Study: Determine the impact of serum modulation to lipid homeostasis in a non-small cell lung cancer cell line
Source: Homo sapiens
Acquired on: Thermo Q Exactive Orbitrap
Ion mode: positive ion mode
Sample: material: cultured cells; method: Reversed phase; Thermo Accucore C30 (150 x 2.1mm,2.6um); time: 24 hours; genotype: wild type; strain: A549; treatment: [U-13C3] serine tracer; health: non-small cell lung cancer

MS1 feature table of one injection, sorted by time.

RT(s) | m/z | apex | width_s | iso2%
1197 | 675.470 | 1.1e5 | 5 | -
1197 | 756.635 | 6.7e5 | 12 | -
1197 | 646.577 | 4.3e5 | 5 | -
1197 | 651.532 | 1.8e5 | 7 | -
1197 | 285.242 | 1.2e5 | 6 | -
1198 | 667.527 | 3.2e5 | 5 | -
1198 | 629.552 | 2.8e5 | 10 | -
1198 | 660.504 | 1.4e5 | 6 | -
1199 | 732.590 | 7.3e5 | 6 | 15
1199 | 341.305 | 4.5e5 | 7 | -
1199 | 358.368 | 9.9e4 | 26 | -
1199 | 968.261 | 9.9e4 | 3 | -
1199 | 714.603 | 2.7e5 | 6 | -
1199 | 854.663 | 2.6e5 | 20 | -
1199 | 311.258 | 2.3e5 | 7 | -
1199 | 1244.144 | 1.9e5 | 4 | -
1199 | 287.200 | 8.8e4 | 28 | -
1200 | 802.688 | 3.3e5 | 6 | -
1200 | 916.676 | 2.3e5 | 9 | -
1200 | 591.620 | 1.5e5 | 4 | -
1200 | 966.261 | 1.1e5 | 3 | -
1200 | 626.635 | 5.1e5 | 6 | -
1200 | 803.692 | 3.3e5 | 8 | -
1200 | 740.619 | 2.0e5 | 6 | -
1201 | 846.292 | 3.8e5 | 5 | 54
1201 | 800.672 | 2.9e5 | 6 | -
1201 | 608.624 | 2.2e5 | 5 | -
1201 | 880.676 | 1.3e5 | 12 | -
1201 | 770.604 | 6.2e5 | 14 | -
1202 | 630.618 | 1.3e5 | 3 | -
1202 | 1218.364 | 9.6e4 | 3 | -
1202 | 1036.261 | 8.8e4 | 22 | -
1203 | 834.669 | 3.9e5 | 6 | -
1203 | 832.663 | 3.4e5 | 6 | -
1203 | 792.672 | 2.5e5 | 5 | 74
1203 | 620.597 | 2.1e5 | 6 | -
1203 | 836.165 | 2.0e5 | 6 | -
1203 | 903.654 | 1.8e5 | 9 | 78
1203 | 826.176 | 1.4e5 | 5 | -
1203 | 821.733 | 1.4e5 | 10 | -
1203 | 570.544 | 1.2e5 | 16 | -
1203 | 240.232 | 1.0e5 | 112 | -
1203 | 557.409 | 8.9e4 | 7 | -
1203 | 844.721 | 5.3e5 | 10 | -
1203 | 628.550 | 4.4e5 | 10 | -
1203 | 751.630 | 2.2e5 | 11 | -
1203 | 837.171 | 1.8e5 | 8 | -
1203 | 825.174 | 1.2e5 | 6 | -
1203 | 785.589 | 9.7e4 | 11 | -
1204 | 893.626 | 2.5e5 | 10 | 66
1204 | 553.520 | 1.7e5 | 11 | -
1204 | 791.595 | 1.2e5 | 23 | -
1204 | 541.290 | 1.1e5 | 7 | -
1204 | 771.609 | 2.9e5 | 14 | -
1204 | 763.414 | 1.3e5 | 17 | -
1204 | 575.501 | 1.2e5 | 15 | -
1204 | 920.646 | 1.2e5 | 11 | -
1204 | 484.348 | 9.9e4 | 66 | -
1205 | 664.589 | 5.5e5 | 7 | -
1205 | 579.581 | 4.0e5 | 7 | -
1205 | 777.646 | 3.6e5 | 12 | -
1205 | 394.336 | 1.1e5 | 3 | -
1205 | 602.587 | 9.2e4 | 6 | -
1205 | 808.668 | 1.7e5 | 5 | -
1205 | 712.609 | 1.5e5 | 37 | -
1205 | 332.320 | 1.2e5 | 5 | -
1205 | 476.417 | 1.0e5 | 5 | -
1205 | 778.229 | 8.5e4 | 12 | -
1206 | 702.548 | 1.8e5 | 7 | -
1206 | 1337.412 | 1.5e5 | 3 | 60
1206 | 680.612 | 1.4e5 | 3 | -
1206 | 924.271 | 8.9e4 | 36 | -
1206 | 538.163 | 8.8e4 | 17 | -
1207 | 825.655 | 5.9e5 | 14 | -
1207 | 865.649 | 2.7e5 | 13 | -
1207 | 563.534 | 1.7e5 | 81 | -
1207 | 553.459 | 1.3e5 | 7 | -
1207 | 565.519 | 9.2e4 | 4 | -
1207 | 851.251 | 9.0e4 | 35 | -
1207 | 918.693 | 3.5e5 | 20 | -
1207 | 475.414 | 2.1e5 | 8 | -
1207 | 506.512 | 2.1e5 | 29 | -
1207 | 1336.410 | 1.1e5 | 5 | -
1207 | 419.351 | 1.0e5 | 5 | -
1207 | 535.501 | 9.1e4 | 9 | -
1208 | 800.617 | 6.2e5 | 12 | -
1208 | 605.512 | 1.6e5 | 5 | -
1208 | 888.444 | 1.1e5 | 21 | -
1208 | 767.660 | 9.2e4 | 4 | -
1208 | 851.638 | 4.1e5 | 12 | -
1208 | 864.645 | 4.0e5 | 14 | -
1208 | 600.556 | 3.6e5 | 7 | -
1208 | 806.649 | 2.5e5 | 5 | 66
1208 | 796.582 | 1.5e5 | 11 | -
1208 | 424.363 | 9.3e4 | 44 | -
1208 | 322.185 | 9.0e4 | 191 | -
1208 | 615.450 | 8.5e4 | 30 | -
1208 | 876.684 | 8.5e4 | 11 | -
1209 | 784.667 | 7.4e5 | 6 | 104
1209 | 840.703 | 5.6e5 | 10 | -
1209 | 814.636 | 5.2e5 | 8 | -
1209 | 852.639 | 4.5e5 | 7 | -
1209 | 850.633 | 3.5e5 | 7 | -
1209 | 628.602 | 3.1e5 | 6 | 42
1209 | 668.595 | 3.1e5 | 6 | 44
1209 | 1354.349 | 2.3e5 | 9 | 61
1209 | 248.059 | 1.5e5 | 170 | -
1209 | 768.661 | 1.1e5 | 3 | -
1209 | 762.636 | 1.1e5 | 26 | -
1210 | 838.630 | 6.4e5 | 16 | -
1210 | 766.655 | 1.2e5 | 5 | -
1210 | 250.038 | 9.4e4 | 172 | -
1210 | 359.028 | 9.1e4 | 3 | -
1210 | 841.706 | 5.1e5 | 13 | -
1210 | 792.685 | 1.7e5 | 9 | -
1210 | 672.592 | 1.5e5 | 6 | -
1211 | 505.509 | 6.5e5 | 29 | -
1211 | 1353.349 | 2.6e5 | 6 | -
1211 | 780.780 | 1.4e5 | 8 | -
1211 | 823.661 | 9.4e4 | 6 | -
1211 | 494.529 | 1.0e5 | 5 | -
1212 | 782.606 | 6.5e5 | 8 | 23
1212 | 870.685 | 2.6e5 | 21 | -
1212 | 819.684 | 2.6e5 | 8 | -
1212 | 484.472 | 1.6e5 | 10 | -
1212 | 467.446 | 1.1e5 | 12 | -
1212 | 867.609 | 9.4e4 | 9 | -
1212 | 283.030 | 8.8e4 | 4 | -
1212 | 786.636 | 2.0e5 | 26 | -
1212 | 841.745 | 1.8e5 | 5 | -
1212 | 1352.349 | 1.6e5 | 11 | -
1212 | 393.297 | 8.9e4 | 9 | -
1213 | 839.633 | 3.3e5 | 15 | -
1213 | 819.657 | 2.7e5 | 15 | -
1213 | 919.697 | 2.0e5 | 21 | -
1213 | 394.197 | 1.0e5 | 37 | -
1213 | 530.312 | 8.6e4 | 39 | -
1214 | 842.245 | 2.1e5 | 6 | -
1215 | 824.616 | 3.5e5 | 6 | -
1215 | 498.470 | 1.4e5 | 166 | -
1215 | 794.643 | 1.0e5 | 18 | -
1215 | 602.588 | 9.7e4 | 5 | -
1215 | 620.598 | 2.0e5 | 7 | -
1215 | 726.624 | 1.7e5 | 14 | -
1216 | 333.300 | 9.9e4 | 144 | -
1217 | 826.625 | 3.4e5 | 6 | -
1217 | 665.591 | 1.5e5 | 6 | -
1217 | 657.543 | 1.1e5 | 8 | -
1217 | 652.587 | 2.5e5 | 8 | -
1217 | 690.603 | 1.5e5 | 8 | -
1217 | 582.564 | 1.2e5 | 62 | -
1218 | 652.533 | 6.4e5 | 5 | -
1218 | 600.557 | 5.2e5 | 6 | -
1218 | 630.597 | 4.1e5 | 5 | -
1218 | 1250.127 | 2.3e5 | 4 | 36
1218 | 659.634 | 2.3e5 | 5 | -
1218 | 605.512 | 2.3e5 | 6 | -
1218 | 635.552 | 1.8e5 | 5 | -
1218 | 669.543 | 1.5e5 | 7 | -
1218 | 591.535 | 1.2e5 | 8 | -
1218 | 565.521 | 1.2e5 | 5 | -
1218 | 327.289 | 1.0e5 | 4 | -
1218 | 895.698 | 2.9e5 | 24 | -
1218 | 838.666 | 1.4e5 | 2 | -
1218 | 810.683 | 1.2e5 | 6 | -
1218 | 796.666 | 1.2e5 | 6 | -
1218 | 564.538 | 9.1e4 | 30 | -
1219 | 990.745 | 1.9e5 | 6 | 39
1220 | 322.176 | 9.8e4 | 9 | -
1221 | 776.786 | 1.0e5 | 6 | -
1221 | 894.695 | 4.4e5 | 25 | -
1222 | 741.644 | 2.1e5 | 11 | -
1222 | 920.312 | 1.9e5 | 6 | 82
1222 | 636.620 | 8.9e4 | 5 | -
1223 | 786.683 | 8.8e4 | 4 | -
1224 | 736.755 | 2.5e5 | 8 | -
1224 | 685.435 | 1.2e5 | 38 | -
1224 | 635.617 | 8.9e4 | 9 | -
1224 | 740.640 | 4.2e5 | 11 | -
1224 | 792.672 | 9.5e4 | 5 | -
1224 | 896.701 | 8.8e4 | 22 | -
1225 | 384.193 | 8.6e4 | 29 | -
1225 | 489.478 | 2.0e5 | 29 | -
1225 | 766.656 | 1.9e5 | 7 | -
1225 | 737.758 | 1.2e5 | 9 | -
1226 | 878.755 | 3.2e5 | 5 | -
1226 | 831.714 | 9.6e4 | 4 | -
1227 | 615.580 | 4.4e5 | 7 | -
1227 | 310.310 | 1.6e5 | 8 | -
1227 | 878.255 | 1.4e5 | 6 | -
1227 | 716.619 | 1.3e5 | 5 | -
1228 | 638.657 | 1.5e5 | 6 | -
1228 | 831.667 | 1.0e5 | 9 | -
1228 | 708.511 | 9.9e4 | 38 | -
1228 | 329.157 | 9.4e4 | 29 | -
1228 | 558.489 | 3.6e5 | 8 | -
1228 | 547.520 | 1.3e5 | 25 | -
1228 | 563.446 | 1.1e5 | 9 | -
1228 | 610.626 | 8.5e4 | 5 | -
1229 | 830.710 | 4.0e5 | 10 | -
